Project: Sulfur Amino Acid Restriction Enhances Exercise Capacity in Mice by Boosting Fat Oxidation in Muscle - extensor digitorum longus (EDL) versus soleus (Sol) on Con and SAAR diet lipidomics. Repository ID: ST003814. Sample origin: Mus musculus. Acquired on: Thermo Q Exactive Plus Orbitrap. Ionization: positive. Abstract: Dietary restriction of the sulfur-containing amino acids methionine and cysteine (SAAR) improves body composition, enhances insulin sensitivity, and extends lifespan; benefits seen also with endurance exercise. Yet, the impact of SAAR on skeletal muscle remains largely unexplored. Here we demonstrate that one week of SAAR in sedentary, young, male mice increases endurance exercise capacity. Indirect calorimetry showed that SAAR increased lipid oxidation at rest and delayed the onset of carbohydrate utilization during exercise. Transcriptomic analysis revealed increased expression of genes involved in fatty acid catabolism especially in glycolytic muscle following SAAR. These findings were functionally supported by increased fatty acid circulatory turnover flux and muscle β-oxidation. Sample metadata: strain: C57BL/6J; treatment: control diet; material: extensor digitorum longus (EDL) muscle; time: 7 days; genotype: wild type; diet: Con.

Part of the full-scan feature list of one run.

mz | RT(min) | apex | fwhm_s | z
697.645 | 9.31 | 7.2e5 | 10 | 1
747.533 | 9.31 | 3.4e5 | 11 | 2
876.661 | 9.31 | 3.1e5 | 10 | 1
379.284 | 9.31 | 2.7e5 | 11 | -
300.289 | 9.33 | 5.1e5 | 10 | 1
253.195 | 9.33 | 2.7e5 | 23 | 1
321.182 | 9.33 | 2.6e5 | 9 | -
452.394 | 9.35 | 1.2e6 | 14 | 1
405.333 | 9.35 | 9.8e5 | 9 | 1
295.263 | 9.35 | 3.7e5 | 42 | 1
365.341 | 9.35 | 3.6e5 | 14 | 1
762.671 | 9.35 | 2.6e5 | 10 | 1
790.703 | 9.35 | 2.4e5 | 13 | 1
428.409 | 9.35 | 2.1e5 | 9 | -
425.398 | 9.35 | 2.0e5 | 11 | -
804.718 | 9.35 | 1.9e5 | 10 | 1
642.515 | 9.35 | 1.5e5 | 10 | -
457.350 | 9.35 | 1.5e5 | 13 | -
403.305 | 9.35 | 1.5e5 | 21 | -
739.595 | 9.38 | 9.9e5 | 10 | 1
816.718 | 9.38 | 4.6e5 | 10 | 1
725.520 | 9.38 | 4.4e5 | 10 | 2
522.488 | 9.38 | 3.5e5 | 14 | 1
482.457 | 9.38 | 3.5e5 | 13 | 1
347.294 | 9.38 | 2.2e5 | 116 | -
550.387 | 9.38 | 2.1e5 | 10 | -
347.330 | 9.38 | 2.0e5 | 11 | -
277.252 | 9.38 | 1.9e5 | 62 | -
510.488 | 9.40 | 1.1e6 | 11 | 1
496.472 | 9.40 | 9.3e5 | 14 | 1
440.409 | 9.40 | 7.1e5 | 14 | 1
253.252 | 9.40 | 5.6e5 | 11 | 1
524.504 | 9.40 | 3.9e5 | 14 | 1
832.635 | 9.40 | 3.5e5 | 10 | 1
445.365 | 9.40 | 2.3e5 | 14 | -
405.372 | 9.40 | 2.3e5 | 14 | -
257.190 | 9.40 | 1.9e5 | 16 | -
369.347 | 9.40 | 1.8e5 | 11 | -
720.468 | 9.43 | 9.6e5 | 9 | 1
341.305 | 9.43 | 7.1e5 | 10 | 1
277.213 | 9.43 | 4.7e5 | 9 | -
703.507 | 9.43 | 4.3e5 | 10 | 2
725.424 | 9.43 | 1.9e5 | 10 | -
435.383 | 9.43 | 1.8e5 | 17 | -
696.525 | 9.43 | 1.7e5 | 20 | -
552.380 | 9.43 | 1.6e5 | 13 | -
538.364 | 9.43 | 1.6e5 | 16 | -
465.275 | 9.45 | 4.6e5 | 11 | 1
852.538 | 9.45 | 2.5e5 | 26 | -
518.369 | 9.45 | 2.0e5 | 13 | -
598.489 | 9.45 | 2.0e5 | 8 | -
437.398 | 9.45 | 1.7e5 | 30 | -
283.205 | 9.47 | 1.0e6 | 11 | 1
681.494 | 9.47 | 5.0e5 | 11 | 2
488.269 | 9.47 | 1.6e5 | 7 | -
870.549 | 9.50 | 1.2e6 | 30 | 1
637.305 | 9.50 | 6.6e5 | 10 | 1
654.332 | 9.50 | 6.2e5 | 10 | 1
323.198 | 9.50 | 6.0e5 | 27 | 1
347.258 | 9.50 | 4.2e5 | 10 | 1
307.203 | 9.50 | 4.0e5 | 11 | 1
788.609 | 9.50 | 3.7e5 | 11 | 1
386.305 | 9.50 | 3.1e5 | 10 | -
552.499 | 9.50 | 2.6e5 | 18 | 1
652.499 | 9.50 | 2.1e5 | 20 | -
724.410 | 9.50 | 1.8e5 | 10 | -
756.540 | 9.50 | 1.8e5 | 10 | 1
408.368 | 9.52 | 8.6e5 | 13 | 1
679.418 | 9.52 | 6.3e5 | 10 | 1
315.252 | 9.52 | 4.2e5 | 8 | -
595.375 | 9.52 | 3.5e5 | 7 | -
325.156 | 9.52 | 3.2e5 | 8 | -
331.164 | 9.52 | 3.0e5 | 10 | -
475.376 | 9.52 | 2.0e5 | 13 | -
337.234 | 9.52 | 1.7e5 | 10 | -
267.210 | 9.54 | 9.8e5 | 11 | 1
659.481 | 9.54 | 5.3e5 | 11 | 2
345.180 | 9.54 | 4.6e5 | 11 | 1
354.336 | 9.54 | 4.0e5 | 17 | 1
391.341 | 9.54 | 3.9e5 | 11 | 1
376.318 | 9.54 | 3.8e5 | 7 | -
336.326 | 9.54 | 3.8e5 | 10 | -
423.214 | 9.54 | 3.6e5 | 44 | 1
413.323 | 9.54 | 3.0e5 | 11 | -
269.190 | 9.54 | 2.3e5 | 28 | -
278.245 | 9.54 | 2.2e5 | 8 | -
892.530 | 9.54 | 1.9e5 | 13 | 1
806.505 | 9.54 | 1.7e5 | 14 | 1
349.271 | 9.54 | 1.5e5 | 23 | -
453.441 | 9.54 | 1.5e5 | 13 | -
645.389 | 9.57 | 3.1e5 | 7 | -
367.357 | 9.57 | 2.5e5 | 13 | -
413.266 | 9.57 | 1.7e5 | 61 | -
295.206 | 9.57 | 1.6e5 | 8 | -
317.247 | 9.59 | 7.2e5 | 11 | 1
446.347 | 9.59 | 4.7e5 | 14 | 1
744.583 | 9.59 | 4.1e5 | 10 | 1
326.305 | 9.59 | 4.1e5 | 10 | -
580.530 | 9.59 | 3.1e5 | 24 | 1
419.349 | 9.59 | 3.0e5 | 10 | -
554.463 | 9.59 | 2.4e5 | 10 | -
404.352 | 9.59 | 2.3e5 | 21 | -
378.336 | 9.59 | 1.7e5 | 10 | -
451.303 | 9.61 | 5.9e5 | 15 | 1
372.347 | 9.61 | 5.5e5 | 11 | 1
637.468 | 9.61 | 5.2e5 | 10 | 2
700.442 | 9.61 | 2.8e5 | 8 | 1
526.483 | 9.61 | 2.4e5 | 53 | 1
335.294 | 9.61 | 2.3e5 | 41 | -
608.473 | 9.61 | 2.3e5 | 20 | -
335.221 | 9.61 | 2.0e5 | 27 | -
828.502 | 9.61 | 1.8e5 | 31 | 1
392.352 | 9.61 | 1.7e5 | 10 | -
429.321 | 9.64 | 7.7e5 | 15 | 1
498.452 | 9.64 | 5.3e5 | 18 | 1
481.425 | 9.64 | 4.6e5 | 15 | 1
365.105 | 9.64 | 3.2e5 | 349 | -
503.407 | 9.64 | 3.0e5 | 15 | -
846.549 | 9.64 | 2.9e5 | 37 | 1
411.310 | 9.64 | 1.8e5 | 17 | -
568.493 | 9.64 | 1.6e5 | 94 | -
315.195 | 9.64 | 1.6e5 | 73 | -
291.268 | 9.66 | 7.2e5 | 28 | 1
458.384 | 9.66 | 5.6e5 | 13 | 1
615.455 | 9.66 | 4.1e5 | 11 | 2
538.387 | 9.66 | 3.7e5 | 10 | 1
554.514 | 9.66 | 1.8e5 | 42 | -
700.557 | 9.68 | 4.1e5 | 10 | 1
435.419 | 9.68 | 3.8e5 | 11 | 1
369.336 | 9.68 | 3.1e5 | 13 | -
297.221 | 9.68 | 2.5e5 | 10 | -
475.412 | 9.68 | 2.0e5 | 10 | -
337.213 | 9.71 | 1.3e6 | 10 | 1
456.404 | 9.71 | 5.5e5 | 11 | 1
369.297 | 9.71 | 4.8e5 | 11 | 1
687.603 | 9.71 | 3.5e5 | 14 | -
281.190 | 9.71 | 3.5e5 | 10 | 1
318.242 | 9.71 | 3.4e5 | 17 | 1
359.195 | 9.71 | 3.3e5 | 18 | -
315.232 | 9.71 | 2.6e5 | 13 | -
445.120 | 9.71 | 2.3e5 | 11 | -
309.218 | 9.71 | 2.2e5 | 20 | -
466.249 | 9.71 | 2.2e5 | 8 | -
673.420 | 9.71 | 1.7e5 | 7 | -
332.258 | 9.71 | 1.6e5 | 11 | -
269.226 | 9.73 | 6.8e5 | 14 | 1
347.315 | 9.73 | 5.1e5 | 10 | -
593.442 | 9.73 | 4.3e5 | 11 | 2
270.279 | 9.73 | 3.2e5 | 14 | -
364.342 | 9.73 | 2.9e5 | 11 | -
510.437 | 9.73 | 2.6e5 | 10 | -
497.467 | 9.73 | 2.0e5 | 10 | -
321.240 | 9.75 | 1.4e6 | 10 | 1
313.273 | 9.75 | 1.4e6 | 11 | 1
353.266 | 9.75 | 1.1e6 | 10 | 1
331.284 | 9.75 | 4.6e5 | 10 | -
685.624 | 9.75 | 2.2e5 | 60 | -
790.510 | 9.75 | 1.5e5 | 13 | -
281.247 | 9.78 | 7.3e5 | 10 | 1
679.634 | 9.78 | 3.6e5 | 11 | 1
371.101 | 9.78 | 2.2e5 | 10 | -
710.272 | 9.78 | 1.9e5 | 8 | -
688.607 | 9.78 | 1.5e5 | 13 | -
327.229 | 9.80 | 8.3e5 | 21 | 1
468.441 | 9.80 | 3.6e5 | 27 | 1
251.047 | 9.80 | 3.5e5 | 15 | -
451.414 | 9.80 | 3.0e5 | 14 | 1
426.321 | 9.80 | 2.0e5 | 14 | -
564.447 | 9.80 | 2.0e5 | 18 | -
363.156 | 9.80 | 1.7e5 | 86 | -
466.329 | 9.82 | 5.0e5 | 8 | 1
291.195 | 9.82 | 5.0e5 | 10 | 1
656.531 | 9.82 | 4.6e5 | 10 | 1
304.261 | 9.82 | 4.5e5 | 8 | -
571.429 | 9.82 | 3.7e5 | 10 | 2
555.242 | 9.82 | 2.7e5 | 8 | -
295.299 | 9.82 | 2.6e5 | 15 | -
786.708 | 9.82 | 2.1e5 | 13 | 1
391.203 | 9.82 | 1.9e5 | 11 | -
772.692 | 9.82 | 1.6e5 | 13 | 1
295.203 | 9.82 | 1.5e5 | 11 | -
798.708 | 9.85 | 2.9e5 | 10 | 1
721.585 | 9.85 | 2.8e5 | 11 | 1
293.283 | 9.85 | 2.4e5 | 28 | -
482.420 | 9.87 | 2.4e5 | 14 | 1
368.424 | 9.90 | 6.7e5 | 13 | 1
549.416 | 9.90 | 3.6e5 | 10 | 2
466.410 | 9.90 | 2.7e5 | 11 | -
325.271 | 9.92 | 2.7e5 | 10 | -
566.514 | 9.92 | 1.9e5 | 45 | -
381.372 | 9.94 | 7.4e5 | 14 | 1
612.504 | 9.94 | 4.3e5 | 10 | 1
303.289 | 9.94 | 2.9e5 | 8 | -
251.236 | 9.94 | 2.3e5 | 11 | -
257.226 | 9.97 | 7.7e5 | 18 | -
826.759 | 9.97 | 4.0e5 | 8 | 1
347.195 | 9.97 | 2.8e5 | 21 | 1
527.402 | 9.97 | 2.7e5 | 10 | 2
806.553 | 9.97 | 2.3e5 | 20 | 1
550.519 | 9.97 | 2.2e5 | 36 | -
